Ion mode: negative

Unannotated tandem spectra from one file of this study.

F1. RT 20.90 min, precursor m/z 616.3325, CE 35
514.3580 100
202.0870 87
574.3846 86
409.2700 79
391.3177 60
411.2858 58
534.3890 40
473.3277 30
431.3137 26
526.3601 26
515.3630 20
575.3881 19
496.3468 19
410.2743 18
508.3472 17
538.3606 16
598.3858 15
392.3212 14
412.2892 13
395.2235 12
549.2837 12
549.2451 12
537.2803 11
472.3452 11
550.3620 11
510.3644 11
554.3563 10
413.2340 10

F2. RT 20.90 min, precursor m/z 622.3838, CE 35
446.3353 100
447.3389 21

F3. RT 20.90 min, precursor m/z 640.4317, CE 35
594.3286 100
595.2539 33

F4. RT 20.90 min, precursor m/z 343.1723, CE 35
113.0349 100
175.0413 69
167.1234 62
193.0536 51
325.2326 7
168.1269 5
114.0384 5
325.2094 4
263.1177 4
176.0451 3
300.1533 3
194.0570 2
131.0470 2
157.0292 2

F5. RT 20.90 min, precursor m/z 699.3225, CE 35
331.1755 100
523.2874 97
529.1893 44
478.2618 40
367.1394 38
496.2727 34
600.2835 32
332.1789 20
367.1150 18
524.2940 14
680.3631 12
530.1941 10
480.2767 10
522.2750 10
601.2863 10
467.1893 9
479.2655 8
497.2758 8
681.3670 8
413.1784 8
345.1542 7
464.2450 6
587.2854 5
487.1784 5
212.0016 5
463.2320 4
427.1587 4
368.1434 4

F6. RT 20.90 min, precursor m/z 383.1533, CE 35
301.1441 100
302.1476 93
220.0645 57
303.1501 48
303.0872 34
365.1960 19
365.2329 19
304.1185 14
339.2171 12
216.9809 12
304.1533 10
207.1207 8
339.1698 8
137.0240 7
339.2527 6
365.0328 6
321.2071 5
193.0349 5
353.1414 5
339.1270 5
276.1790 4
304.0904 4
368.1248 4
369.1314 4
321.2424 4
364.2178 4
294.0554 3
348.0643 3

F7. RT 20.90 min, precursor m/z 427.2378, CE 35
251.1895 100
175.0419 26
193.0544 19
252.1929 10
113.0355 6
409.2256 5
251.1518 4
383.2403 3
365.2317 2
409.2626 2

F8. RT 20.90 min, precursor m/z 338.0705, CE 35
258.1133 100
259.1165 13
259.0610 3

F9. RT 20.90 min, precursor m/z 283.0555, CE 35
203.0907 100
204.0945 10
201.0750 8

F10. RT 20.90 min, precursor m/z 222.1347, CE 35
74.0316 100
121.1137 46
178.1406 30
100.0134 8
204.1224 5
176.1248 4
122.1171 3
122.0727 3
108.0557 3
147.0955 2
179.1441 2

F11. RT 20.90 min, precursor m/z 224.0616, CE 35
96.9598 100
181.1231 6
98.9556 2
163.1125 2

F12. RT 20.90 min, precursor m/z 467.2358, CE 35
291.1864 100
291.1897 25
292.1901 14
449.2244 9
175.0430 8
247.1927 5
292.1935 3
405.2287 3

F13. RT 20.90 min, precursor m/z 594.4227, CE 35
391.3243 100
392.3280 20
390.3121 13
389.3085 5
549.2551 3
551.3953 3
202.0938 3

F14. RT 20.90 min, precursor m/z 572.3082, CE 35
404.0075 100
397.0622 89
514.1873 36
493.1458 32
492.2358 27
515.3346 22
405.0103 16
395.2811 12
397.0267 10
395.3109 9
369.2103 9
396.2845 8
396.1534 8
515.1904 8
397.3014 7
374.1056 7
542.2697 7
505.2561 7
553.3515 6
527.2374 6
527.2726 6
394.3063 5
504.1560 5
512.3387 5
396.3168 4
554.3544 4
505.2156 4
287.9859 4

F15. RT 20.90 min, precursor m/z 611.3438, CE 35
553.3009 100
593.3312 68
554.3042 21
594.3350 15
567.3166 14
565.1963 11
307.1657 9
436.2373 5
331.1755 5
407.2801 3
384.2651 3
568.3160 3
592.3502 3
435.2379 3
567.1838 2
493.3168 2
551.3207 2

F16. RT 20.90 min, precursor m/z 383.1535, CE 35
220.0645 100
303.0872 88
365.2332 58
365.1966 55
304.1187 50
339.2177 34
353.1424 33
216.9810 25
193.0350 25
291.1576 21
304.1546 19
369.1310 18
339.1258 17
303.1225 16
339.2532 16
321.2072 16
137.0240 15
368.1229 14
175.0242 12
304.0912 12
207.1022 12
321.2427 11
364.2204 10
366.2353 10
113.0239 10
339.1723 9
172.9908 8
301.1441 7

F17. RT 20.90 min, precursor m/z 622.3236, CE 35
446.2907 100
447.2935 19

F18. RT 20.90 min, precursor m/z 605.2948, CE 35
545.2726 100
411.2511 89
429.2615 59
569.2717 47
511.2668 44
587.2820 32
525.2700 21
407.2799 21
546.2768 21
412.2542 16
529.2772 15
569.1696 14
453.2623 14
331.1754 13
430.2646 12
561.2366 10
427.2462 9
570.2753 9
559.2735 9
512.2709 8
559.2179 7
429.2137 7
527.2623 7
559.1391 7
271.1447 6
428.2099 6
588.2869 6
395.2570 6

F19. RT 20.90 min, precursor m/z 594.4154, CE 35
391.3173 100
392.3212 20
390.3058 3

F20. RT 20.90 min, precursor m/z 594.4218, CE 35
391.2847 100
392.2154 21

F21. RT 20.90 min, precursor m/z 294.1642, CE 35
276.1516 100
165.1092 24
128.0489 23
250.1700 13
277.1551 11
277.1711 3
251.1903 3
166.1126 2
232.1576 2

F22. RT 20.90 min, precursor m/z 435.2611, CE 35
259.2126 100
389.1547 32
336.1769 23
417.2489 23
241.2003 18
367.1706 16
260.2161 12
373.2543 9
175.0379 8
399.2359 6
272.1516 6
390.1584 6
141.1384 6
193.0502 5
259.1169 5
273.1553 4
391.2660 4
266.9418 4
375.2344 3
155.0073 3
215.0341 3
418.2533 3
368.1742 3
321.2337 3
157.0256 3
213.2028 2
259.0498 2

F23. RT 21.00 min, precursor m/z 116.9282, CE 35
73.0292 100
99.0084 28
71.0134 17
74.0241 10
59.0134 6
71.0497 6
87.0084 6

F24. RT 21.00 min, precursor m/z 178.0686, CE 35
134.0562 100
135.0504 10

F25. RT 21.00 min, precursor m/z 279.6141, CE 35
96.9598 100
212.0019 27
261.8458 15
235.1701 13
232.8742 13
235.1336 11
261.1491 11
246.0747 10
199.0430 6
251.1630 6
118.9803 5
235.0976 5
263.9939 5
217.1593 5
235.2063 5
199.0761 5
221.1180 4
190.8731 4
261.1120 4
200.0345 3
243.7898 3
199.0602 3
200.0709 3
261.1851 2
234.8628 2
236.1732 2

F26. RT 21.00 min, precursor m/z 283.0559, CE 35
203.0290 100
204.0394 11
201.0242 9

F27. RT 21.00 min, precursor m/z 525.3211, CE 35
507.3080 100
319.2594 73
465.2937 26
349.2360 21
331.2604 19
508.3116 18
445.3024 14
467.3096 12
320.2629 12
457.2509 11
480.1213 9
407.2836 9
349.2713 7
193.0551 7
463.3143 6
175.0429 6
505.2133 6
480.1556 6
373.2744 5
466.2971 5
389.1723 5
419.2850 5
345.2777 5
445.1215 4
359.2581 4
332.2637 4
468.3125 3
350.2396 3

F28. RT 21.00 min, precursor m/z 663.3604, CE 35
331.1270 100
332.0909 3
332.1518 2

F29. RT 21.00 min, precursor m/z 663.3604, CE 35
331.2228 100
332.0313 15

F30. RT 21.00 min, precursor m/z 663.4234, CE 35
331.2161 100
332.0782 4
332.0129 4

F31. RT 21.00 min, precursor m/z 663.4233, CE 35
331.2327 100
332.1001 4
332.0488 4

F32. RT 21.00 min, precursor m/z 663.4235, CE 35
331.1839 100
332.0782 4
332.0475 4

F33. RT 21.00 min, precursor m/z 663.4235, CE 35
331.1435 100
332.1035 3
332.0895 2

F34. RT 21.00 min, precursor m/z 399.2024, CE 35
331.1624 100
332.0773 16

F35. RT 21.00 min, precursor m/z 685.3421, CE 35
331.1559 100
332.1319 11

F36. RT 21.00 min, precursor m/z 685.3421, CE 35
331.1697 100
332.0481 3
332.1089 2

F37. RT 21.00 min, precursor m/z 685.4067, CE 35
331.1441 100
332.0469 3
332.0965 3

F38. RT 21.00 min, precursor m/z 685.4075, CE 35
331.1567 100
332.0998 3
332.0518 3

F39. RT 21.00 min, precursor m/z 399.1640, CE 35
331.1225 100
332.0766 4
332.0822 3

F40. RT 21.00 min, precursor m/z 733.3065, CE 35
613.3578 100
557.2720 50
529.1889 28
614.3611 24
331.1758 21
467.1884 11
558.2768 9
666.2740 8
487.1796 7
427.1569 7
413.1779 7
687.2833 6
379.1394 5
530.1929 4
689.2532 4
353.1576 3
557.3302 3
687.1919 3
332.1788 2
383.1531 2

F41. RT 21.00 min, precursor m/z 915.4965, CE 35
583.2747 100
584.2565 21

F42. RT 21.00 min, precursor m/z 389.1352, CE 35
331.1612 100
332.1252 12

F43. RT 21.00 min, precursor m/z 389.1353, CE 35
331.1505 100
332.1100 13

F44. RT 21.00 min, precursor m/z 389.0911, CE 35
307.1183 100
263.1285 57
289.1077 17
248.1050 17
195.0658 14
308.1216 14
309.1341 10
233.1179 8
245.1179 8
264.1319 7
292.0949 7
265.1441 6
374.0672 5
231.1023 5
230.0944 5
249.1084 3
277.1078 2
274.0844 2
290.1111 2
233.0816 2

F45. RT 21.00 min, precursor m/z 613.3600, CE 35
595.3483 100
596.3516 89
553.3377 22
554.3411 19
495.3324 14
597.3549 13
496.3358 12
435.3110 9
437.3268 7
436.3146 7
438.3298 5
417.3005 3
534.3507 3
555.3440 3
533.3475 3
375.2897 2
418.3040 2

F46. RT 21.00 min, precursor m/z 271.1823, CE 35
227.1879 100
213.1710 29
209.1757 23
253.1697 17
228.1915 12
73.0012 11
132.0201 9
191.0907 8
159.0614 4
191.0542 4
214.1745 3
210.1792 3
187.0590 3

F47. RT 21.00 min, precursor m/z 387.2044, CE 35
211.1557 100
193.0554 54
175.0431 53
113.0368 30
369.2636 21
142.9590 17
184.9736 16
230.9839 12
297.1100 11
212.1592 10
200.9699 9
368.2519 6
341.1400 5
319.2075 5
229.9762 5
343.2820 4
351.2522 3
307.1498 3
242.0350 3
297.1318 3
369.2288 3
370.2676 3
369.1586 3
325.2705 3
194.0589 2
156.9758 2
131.0488 2
187.0263 2

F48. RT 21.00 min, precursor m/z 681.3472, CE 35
613.3583 100
635.3401 52
614.3618 24
636.3438 12

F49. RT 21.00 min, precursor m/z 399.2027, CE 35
331.1705 100
332.0566 17

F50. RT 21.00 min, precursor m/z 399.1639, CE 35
331.1575 100
332.1048 6

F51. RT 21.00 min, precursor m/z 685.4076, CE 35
331.1955 100
332.0770 6
